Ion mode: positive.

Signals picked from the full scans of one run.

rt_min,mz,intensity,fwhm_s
40.03,235.180,5.2e5,18
40.03,377.041,1.2e5,33
40.03,379.038,9.0e4,17
40.10,378.035,6.4e5,16
40.23,378.035,6.1e5,10
40.39,236.184,1.1e5,15
40.42,378.035,5.9e5,19
40.45,415.211,2.2e5,9
40.48,532.290,1.5e5,15
40.48,790.242,9.0e4,15
40.48,846.443,7.0e4,9
40.51,432.238,3.1e5,13
40.64,235.180,5.3e5,38
40.73,338.341,1.3e5,150
40.89,378.035,6.4e5,17
40.89,380.032,1.9e5,29
41.25,236.184,9.9e4,12
41.28,454.292,1.2e5,12
41.34,378.035,6.5e5,27
41.37,235.180,5.2e5,42
41.54,378.035,6.7e5,27
41.79,377.041,1.3e5,103
41.79,540.612,1.2e5,667
41.79,338.342,8.6e4,32
41.82,496.340,1.9e5,11
41.85,778.539,1.2e5,137
41.88,378.035,6.2e5,9
41.92,380.032,2.0e5,67
41.95,236.184,1.1e5,30
42.04,235.180,5.1e5,19
42.13,779.542,6.3e4,128
42.17,378.035,6.2e5,13
42.39,380.032,1.8e5,16
42.39,236.184,1.2e5,41
42.46,236.184,1.1e5,10
42.46,726.507,8.8e4,641
42.49,702.507,1.1e5,659
42.62,236.184,1.1e5,8
42.62,707.464,8.6e4,532
42.65,378.035,6.6e5,29
42.78,378.035,6.4e5,16
42.78,380.032,1.9e5,24
42.82,235.180,5.1e5,31
42.85,932.631,9.1e4,147
43.08,235.180,5.1e5,12
43.08,380.032,2.0e5,30
43.08,621.271,8.6e4,87
43.18,236.184,1.1e5,20
43.21,631.397,7.4e4,87
43.31,235.180,5.0e5,8
43.44,235.180,5.5e5,24
43.44,709.481,1.9e5,619
43.47,685.480,2.9e5,616
43.54,236.184,1.2e5,29
43.60,378.035,6.6e5,45
43.64,710.484,6.7e4,482
43.67,380.032,2.0e5,24
43.84,782.570,1.1e5,169
43.87,235.180,5.4e5,10
44.06,1118.723,2.4e5,897
44.06,236.184,1.1e5,35
44.12,380.032,2.1e5,17
44.15,378.035,6.8e5,25
44.19,613.483,4.0e5,69
44.22,955.619,1.9e5,77
44.25,776.540,7.1e4,63
44.35,937.590,8.3e4,65
44.38,378.035,7.3e5,12
44.38,235.180,5.9e5,31
44.38,954.616,3.4e5,79
44.41,377.041,1.4e5,175
44.41,775.536,1.3e5,71
44.54,378.035,6.7e5,10
44.64,236.184,1.1e5,14
44.73,711.496,9.3e4,549
44.77,378.035,6.7e5,11
44.77,235.180,5.5e5,23
44.86,378.035,7.3e5,23
45.08,716.568,1.1e5,70
45.18,380.032,2.0e5,13
45.24,686.484,1.1e5,562
45.27,378.035,6.8e5,13
45.36,235.180,5.5e5,36
45.45,236.184,1.1e5,26
45.49,378.035,6.9e5,11
45.55,235.180,5.6e5,13
45.55,377.041,1.3e5,50
45.58,756.555,1.7e5,159
45.61,380.032,2.1e5,19
45.89,380.032,2.1e5,17
45.92,236.184,1.3e5,28
46.04,380.032,2.1e5,9
46.11,378.035,7.3e5,39
46.11,377.041,1.3e5,35
46.32,380.032,2.0e5,9
46.35,378.035,7.1e5,26
46.42,235.180,5.3e5,13
46.54,380.032,2.1e5,28
46.57,235.180,5.6e5,15
46.76,378.035,7.2e5,15
46.86,235.180,5.8e5,24
47.17,235.180,5.8e5,13
47.33,236.184,1.4e5,24
47.48,380.032,2.2e5,37
47.51,378.035,7.1e5,45
47.51,377.041,1.4e5,66
47.60,236.184,1.2e5,15
47.90,378.035,7.2e5,18
47.93,380.032,2.2e5,33
47.93,377.041,1.3e5,33
48.03,378.035,7.0e5,8
48.25,235.180,5.6e5,25
48.29,378.035,7.2e5,14
48.29,716.568,3.5e5,56
48.32,380.032,2.1e5,18
48.42,235.180,5.8e5,19
48.51,376.034,1.2e5,2133
48.58,380.032,1.9e5,8
48.61,379.038,1.1e5,48
48.77,379.038,9.8e4,9
48.80,377.041,1.4e5,49
48.83,236.184,1.2e5,9
48.89,380.032,2.0e5,21
49.01,378.035,7.2e5,43
49.01,235.180,5.8e5,23
49.22,380.032,2.2e5,20
49.34,235.180,6.2e5,59
49.49,376.038,8.8e5,1781
49.49,380.032,2.2e5,17
49.62,585.451,5.1e5,33
49.62,747.505,1.8e5,33
49.65,764.531,3.8e5,40
49.65,769.487,7.7e4,42
49.68,1101.696,1.9e5,1735
49.68,236.184,1.3e5,13
49.77,236.184,1.2e5,7
49.86,378.035,7.7e5,26
49.86,236.184,1.2e5,7
49.89,377.041,1.5e5,38
50.04,380.032,2.3e5,40
50.36,378.035,8.2e5,43
50.36,732.562,6.6e5,28
50.36,235.180,5.9e5,17
50.36,377.041,1.5e5,23
50.39,380.032,2.2e5,11
50.39,732.529,6.9e4,27
50.48,380.032,2.2e5,9
50.48,236.184,1.3e5,47
50.67,377.041,1.5e5,15
50.70,380.032,2.4e5,11
50.79,235.180,6.3e5,20
50.85,380.032,2.3e5,7
50.94,235.180,6.2e5,12
50.96,380.032,2.5e5,12
50.99,702.507,8.5e4,150
51.08,379.038,1.2e5,50
51.11,235.180,6.3e5,7
51.17,378.035,8.5e5,21
51.29,235.180,6.5e5,9
51.29,380.032,2.5e5,29
51.32,377.041,1.8e5,32
51.35,732.562,4.7e5,29
51.41,378.035,8.9e5,16
51.41,236.184,1.4e5,18
51.53,871.574,8.3e4,151
51.74,236.184,1.6e5,43
51.77,376.038,1.1e6,196
51.77,235.180,7.0e5,40
51.80,391.284,1.1e5,17
51.82,380.032,2.8e5,73
51.88,842.673,2.0e5,59
52.08,956.632,6.7e4,27
52.19,378.035,8.5e5,29
52.19,235.180,6.7e5,15
52.38,794.579,7.9e4,31
52.51,608.273,1.9e5,29
52.54,607.313,1.6e5,31
52.54,303.640,1.0e5,26
52.57,607.291,4.9e6,29
52.57,1123.680,9.2e5,315
52.57,1213.580,2.7e5,20
52.57,303.646,1.7e5,18
52.57,608.307,1.5e5,27
52.57,236.184,1.4e5,30
52.62,607.269,5.2e5,29
52.65,303.648,2.0e5,8
52.65,724.372,1.8e5,37
52.65,607.249,1.5e5,27
52.65,235.183,7.3e4,7
52.65,607.241,6.1e4,23
52.68,235.180,6.1e5,13
52.76,377.041,1.4e5,126
52.76,379.038,1.0e5,20
52.81,236.184,1.4e5,16
52.84,378.035,7.3e5,35
52.92,1125.687,2.2e5,313
52.92,1139.655,2.0e5,310
52.95,235.180,6.1e5,19
53.00,380.032,2.0e5,8
53.05,236.184,1.3e5,13
53.21,1140.658,1.3e5,312
53.29,378.035,6.9e5,23
53.29,380.032,1.9e5,18
53.29,1123.607,9.8e4,313
53.32,235.180,6.1e5,26
53.37,726.360,2.5e5,123
53.40,380.032,2.0e5,20
53.40,236.184,1.2e5,8
53.45,236.184,1.4e5,58
53.54,235.180,5.7e5,12
53.73,378.035,6.3e5,46
53.90,380.032,2.0e5,44
53.93,235.180,6.0e5,17
54.10,235.180,6.0e5,12
54.30,236.184,1.4e5,7
54.30,766.547,8.1e4,29
54.36,379.038,8.8e4,43
54.47,235.180,5.9e5,24
54.56,380.032,1.9e5,16
54.67,235.180,5.8e5,14
54.70,380.032,1.8e5,9
54.82,236.184,1.0e5,7
54.84,379.038,9.0e4,23
54.96,378.035,6.1e5,40
55.05,188.019,6.5e4,13
55.08,376.038,1.8e6,11
55.08,235.180,8.5e5,10
55.08,540.612,6.8e5,14
55.08,380.032,4.7e5,7
55.11,810.399,1.7e5,50
55.13,609.258,2.7e5,49
55.13,1102.703,2.6e5,49
55.13,304.641,8.6e4,26
55.13,811.377,6.1e4,29
55.16,609.269,1.9e5,17
55.16,811.921,1.3e5,34
55.18,609.281,2.7e6,32
55.18,304.643,1.1e5,9
55.18,625.276,9.9e4,34
55.18,378.043,9.0e4,16
55.18,235.183,8.5e4,11
55.21,308.001,8.8e5,24
55.21,236.184,1.5e5,11
55.21,1114.555,6.3e4,18
55.23,311.994,2.1e5,8
55.28,309.995,1.0e5,21
55.31,307.998,1.5e5,21
55.51,308.002,5.2e5,12
55.63,309.005,7.7e4,6
55.63,265.954,7.5e4,22
55.71,311.995,2.7e5,13
55.71,609.293,1.7e5,19
55.71,376.039,1.5e5,6
55.71,265.954,9.1e4,10
55.71,304.641,9.0e4,21
55.71,236.184,6.3e4,28
55.73,308.001,1.0e6,10
55.73,378.035,1.5e5,25
55.73,311.001,1.4e5,24
55.73,309.004,1.3e5,9
55.73,267.951,8.6e4,27
55.73,609.238,7.0e4,15
55.76,609.270,1.5e5,18
55.76,304.642,7.0e4,7
55.78,235.181,3.4e5,11
55.81,540.947,1.1e5,6
55.91,309.004,1.1e5,12
55.96,267.951,7.3e4,10
55.98,309.995,1.1e5,25
55.98,307.994,1.0e5,25
55.98,309.991,8.8e4,25
55.98,236.184,7.2e4,12
55.98,811.401,7.1e4,25
56.01,267.951,7.9e4,27
56.16,235.180,3.7e5,34
56.16,376.038,1.5e5,18
56.16,309.004,1.3e5,6
56.23,540.947,8.6e4,15
56.25,309.004,1.1e5,24
56.35,311.001,1.2e5,27
56.35,309.004,9.0e4,6
56.38,378.035,1.2e5,15
56.38,265.954,7.0e4,16
56.70,235.180,2.8e5,6
56.70,376.038,1.4e5,22
56.78,311.995,2.9e5,25
56.78,376.039,1.8e5,7
56.78,378.035,1.6e5,18
56.78,540.947,1.1e5,9
56.78,265.954,1.0e5,13
56.78,810.339,6.8e4,6
56.78,236.184,6.8e4,12
